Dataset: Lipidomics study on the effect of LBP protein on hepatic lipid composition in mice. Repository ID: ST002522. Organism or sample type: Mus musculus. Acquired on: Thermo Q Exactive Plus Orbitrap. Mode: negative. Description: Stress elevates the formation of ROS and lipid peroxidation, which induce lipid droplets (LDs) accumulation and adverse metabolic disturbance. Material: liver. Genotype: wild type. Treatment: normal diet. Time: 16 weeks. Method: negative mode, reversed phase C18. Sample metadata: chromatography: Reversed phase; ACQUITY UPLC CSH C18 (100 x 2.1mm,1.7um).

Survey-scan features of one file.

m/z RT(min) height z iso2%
276.7972 16.51 3.4e6 - -
262.8779 16.51 6.5e5 - -
588.6873 16.54 3.2e5 - -
520.9066 16.90 2.6e5 - -
293.1738 17.06 4.4e5 - -
444.6402 17.29 2.9e6 - -
446.6371 17.29 1.6e6 1 73
354.7021 17.29 8.7e5 - -
500.8233 17.29 2.6e5 - -
276.7972 17.31 2.6e6 - -
262.8779 17.31 5.7e5 - -
211.8808 17.34 7.5e5 - -
379.2660 17.40 2.5e5 - -
444.6403 17.56 3.0e6 - -
446.6372 17.56 1.8e6 1 63
352.7052 17.56 8.3e5 - -
356.7003 17.56 4.5e5 - -
375.7113 17.56 2.8e5 - -
262.7669 17.93 3.7e5 - -
499.3609 18.11 3.8e5 - -
219.8435 18.43 2.8e5 - -
471.6146 18.61 7.5e5 - -
248.9713 18.61 7.1e5 - -
494.1026 18.61 6.1e5 - -
563.5501 18.61 4.4e5 - -
252.7758 18.61 2.9e5 - -
492.1058 18.75 5.5e5 - -
265.1460 18.84 2.4e6 1 5
379.6796 19.03 8.0e5 - -
381.6766 19.03 5.4e5 - -
287.7445 19.03 4.5e5 - -
289.7416 19.03 4.4e5 - -
207.8349 19.21 2.6e5 - -
205.8378 19.44 2.7e5 - -
235.9242 19.48 8.7e5 - -
229.9187 19.48 3.0e5 - -
249.9762 19.55 1.5e6 - -
502.1345 19.69 3.1e5 - -
239.9475 19.85 4.3e5 - -
225.8954 19.96 2.6e5 - -
